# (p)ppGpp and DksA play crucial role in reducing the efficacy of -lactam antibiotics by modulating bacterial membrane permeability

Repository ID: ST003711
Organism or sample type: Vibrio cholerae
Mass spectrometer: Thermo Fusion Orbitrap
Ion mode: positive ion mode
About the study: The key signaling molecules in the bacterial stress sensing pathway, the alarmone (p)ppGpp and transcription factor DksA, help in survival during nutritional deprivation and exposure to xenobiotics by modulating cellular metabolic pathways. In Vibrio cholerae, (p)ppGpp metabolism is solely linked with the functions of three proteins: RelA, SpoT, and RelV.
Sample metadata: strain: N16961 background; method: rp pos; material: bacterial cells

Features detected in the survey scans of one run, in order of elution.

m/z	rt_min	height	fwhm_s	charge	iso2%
289.2374	0.13	4.1e3	23	-	-
107.9506	0.16	5.2e3	23	-	-
187.0081	0.22	4.3e3	12	-	-
96.0890	0.22	4.2e3	21	-	-
267.2320	0.25	4.6e3	28	-	-
191.1795	0.25	4.2e3	21	-	-
165.0910	0.28	3.5e4	12	-	-
237.1847	0.28	6.2e3	12	-	-
373.0807	0.28	6.0e3	19	-	-
469.0990	0.28	3.9e3	14	-	-
234.9518	0.28	3.2e3	16	-	-
91.0544	0.31	4.7e3	14	-	-
152.0165	0.31	4.7e3	25	-	-
97.0077	0.31	3.8e3	23	-	-
173.0801	0.31	3.8e3	12	-	-
183.1014	0.34	1.2e4	64	-	-
93.0128	0.34	5.1e3	21	-	-
111.0554	0.34	4.5e3	14	-	-
235.1905	0.34	3.7e3	11	-	-
81.0530	0.34	3.6e3	16	-	-
189.9923	0.37	4.9e3	11	-	-
266.9780	0.37	4.8e3	12	-	-
90.0632	0.37	3.6e3	21	-	-
131.0340	0.37	3.3e3	7	-	-
150.0059	0.37	3.2e3	12	-	-
165.0909	0.40	3.5e4	14	-	-
306.2430	0.40	4.3e3	9	-	-
163.0391	0.40	3.8e3	16	-	-
243.1956	0.40	3.6e3	18	-	-
394.3472	0.43	5.0e3	9	-	-
117.1023	0.43	3.4e3	12	-	-
217.1071	0.49	6.4e3	11	-	-
241.2528	0.49	3.9e3	12	-	-
161.0122	0.52	2.9e4	7	-	-
141.0911	0.52	1.4e4	7	-	-
162.9914	0.55	4.2e4	7	-	-
125.9863	0.55	2.9e4	5	-	-
303.2017	0.55	2.5e4	5	-	-
166.9864	0.55	2.1e4	5	-	-
176.9707	0.55	1.7e4	5	-	-
143.9969	0.55	1.1e4	14	-	-
131.0017	0.55	1.1e4	12	-	-
130.0864	0.58	3.7e4	5	-	-
441.2976	0.60	4.3e4	9	-	-
215.1254	0.60	4.1e4	9	-	-
185.1149	0.60	4.1e4	9	-	-
225.1825	0.60	3.0e4	9	-	-
184.0580	0.60	2.5e4	9	-	-
193.1202	0.60	2.1e4	14	-	-
237.1834	0.60	1.7e4	18	-	-
195.0029	0.69	4.1e4	7	-	-
192.9873	0.69	2.7e4	5	-	-
324.0456	0.69	2.6e4	5	-	-
118.0863	0.72	3.9e4	5	-	-
360.0691	0.72	2.7e4	7	-	-
277.2487	0.72	1.5e4	7	-	-
203.0855	0.72	1.3e4	11	-	-
261.0582	0.75	3.1e4	7	-	-
113.0234	0.75	1.7e4	9	-	-
119.0856	0.75	1.3e4	27	-	-
137.0598	0.75	7.0e3	23	-	-
257.0744	0.78	4.2e4	7	-	-
115.0369	0.78	4.0e4	5	-	-
260.0531	0.78	2.3e4	7	-	-
405.0096	0.78	1.9e4	18	-	-
207.0975	0.78	1.3e4	7	-	-
146.0812	0.78	9.4e3	35	-	-
93.0548	0.78	8.6e3	11	-	-
117.0547	0.78	7.6e3	97	-	-
377.1304	0.81	4.3e4	7	-	-
145.0496	0.81	3.5e4	7	-	-
127.0391	0.81	2.9e4	12	-	-
186.0761	0.81	2.7e4	7	-	-
97.0285	0.81	2.6e4	12	-	-
117.1023	0.81	2.5e4	7	-	-
765.2059	0.81	2.3e4	5	-	-
429.0893	0.81	2.0e4	19	-	-
85.0285	0.81	1.9e4	12	-	-
173.0921	0.81	1.5e4	9	-	-
99.0442	0.81	1.3e4	289	-	-
163.0603	0.81	1.3e4	9	-	-
206.1023	0.81	1.2e4	9	-	-
88.0394	0.81	7.8e3	14	-	-
606.0854	0.81	7.3e3	18	-	-
649.2186	0.84	4.2e4	7	-	-
428.0368	0.84	4.0e4	12	-	-
219.0976	0.84	4.0e4	5	-	-
689.2111	0.84	3.5e4	9	-	-
484.2015	0.84	3.0e4	5	-	-
582.0611	0.84	2.3e4	14	-	-
684.2560	0.84	1.5e4	5	-	-
851.2640	0.84	1.1e4	14	-	-
206.0660	0.84	8.5e3	11	-	-
165.1274	0.84	5.2e3	18	-	-
217.0319	0.90	2.9e4	11	-	-
178.9927	0.93	3.2e4	11	-	-
204.9923	0.93	1.6e4	7	-	-
201.1849	0.93	6.7e3	7	-	-
176.9974	0.93	6.7e3	7	-	-
334.9962	0.93	6.1e3	7	-	-
174.0873	0.93	5.9e3	11	-	-
255.1954	0.93	5.8e3	27	-	-
240.1651	0.93	5.7e3	14	-	-
187.1693	0.93	4.6e3	11	-	-
306.9973	0.96	2.9e4	9	-	-
293.0084	0.96	2.7e4	9	-	-
322.9928	0.96	2.6e4	69	-	-
233.9458	0.96	2.4e4	11	-	-
234.9536	0.96	2.2e4	9	-	-
130.9651	0.96	1.8e4	16	-	-
321.9619	0.96	1.7e4	7	-	-
203.0037	0.96	1.5e4	9	-	-
291.0197	0.96	1.2e4	7	-	-
167.0914	0.96	1.1e4	9	-	-
224.9248	0.96	8.8e3	9	-	-
227.1641	0.96	6.1e3	7	-	-
163.1481	0.96	5.5e3	46	-	-
243.2319	0.96	5.1e3	11	-	-
159.0652	0.96	5.1e3	14	-	-
120.0198	0.96	3.8e3	12	-	-
341.0034	0.99	2.3e4	53	-	-
362.9853	0.99	1.5e4	57	-	-
322.9698	0.99	1.4e4	7	-	-
237.0793	0.99	1.3e4	46	-	-
299.2945	0.99	1.2e4	191	-	-
364.1351	0.99	6.8e3	12	-	-
179.1067	0.99	5.4e3	32	-	-
347.0252	1.02	3.3e4	11	-	-
158.0812	1.02	5.7e3	112	-	-
174.1277	1.02	5.2e3	16	-	-
116.9772	1.02	5.2e3	7	-	-
219.0975	1.05	3.0e4	9	-	-
80.0208	1.05	2.9e4	11	-	-
159.0310	1.05	2.6e4	7	-	-
256.9599	1.05	2.3e4	7	-	-
192.1053	1.05	1.1e4	7	-	-
166.9954	1.05	7.2e3	7	-	-
317.2123	1.05	7.1e3	9	-	-
273.1673	1.05	6.1e3	128	-	-
178.9460	1.08	3.0e4	9	-	-
180.9842	1.08	2.2e4	9	-	-
194.9903	1.08	2.1e4	9	-	-
233.1570	1.08	1.9e4	11	-	-
223.9437	1.08	1.5e4	9	-	-
209.9644	1.08	1.5e4	9	-	-
484.2017	1.08	1.4e4	7	-	-
165.0067	1.08	1.0e4	9	-	-
391.1823	1.08	8.9e3	7	-	-
139.0536	1.08	6.9e3	7	-	-
299.0854	1.08	6.8e3	25	-	-
203.1067	1.08	5.1e3	34	-	-
345.0645	1.11	7.6e3	14	-	-
295.2303	1.11	7.3e3	7	-	-
308.0643	1.11	6.8e3	19	-	-
175.1329	1.11	6.5e3	43	-	-
118.9791	1.11	5.7e3	27	-	-
153.0339	1.11	5.6e3	55	-	-
229.1799	1.11	4.9e3	25	-	-
256.1601	1.11	4.6e3	43	-	-
287.1112	1.14	4.3e4	7	-	-
484.1168	1.14	2.8e4	12	-	-
153.0537	1.14	1.8e4	7	-	-
499.1198	1.14	1.3e4	11	-	-
245.0768	1.14	8.9e3	11	-	-
260.1969	1.14	7.4e3	12	-	-
313.1257	1.14	7.3e3	7	-	-
288.2252	1.14	6.1e3	18	-	-
211.1329	1.14	5.9e3	28	-	-
242.2196	1.14	4.9e3	23	-	-
191.1795	1.14	4.5e3	18	-	-
104.0707	1.14	4.1e3	14	-	-
243.1955	1.14	3.9e3	34	-	-
190.0126	1.17	3.3e4	11	-	-
487.1785	1.17	3.2e4	7	-	-
417.1242	1.17	1.5e4	7	-	-
695.1338	1.17	9.3e3	12	-	-
302.1000	1.17	8.2e3	11	-	-
246.1272	1.17	6.2e3	11	-	-
166.9864	1.17	5.5e3	14	-	-
266.0748	1.20	3.4e4	7	-	-
370.0524	1.20	3.0e4	21	-	-
130.0864	1.20	1.8e4	21	-	-
349.0675	1.20	1.6e4	19	-	-
259.0925	1.20	1.4e4	16	-	-
141.0910	1.20	1.4e4	21	-	-
371.0365	1.20	1.3e4	23	-	-
243.9778	1.20	1.2e4	7	-	-
192.1594	1.20	1.1e4	9	-	-
504.0617	1.20	7.4e3	7	-	-
266.0871	1.20	5.6e3	18	-	-
261.0371	1.23	3.5e4	9	-	-
240.1078	1.23	3.2e4	7	-	-
205.0707	1.23	2.6e4	9	-	-
196.9870	1.23	2.1e4	7	-	-
187.0601	1.23	2.0e4	9	-	-
386.0473	1.23	1.8e4	11	-	-
212.9593	1.23	1.7e4	7	-	-
214.9975	1.23	1.7e4	7	-	-
467.1373	1.23	1.3e4	7	-	-
217.0819	1.23	1.1e4	11	-	-
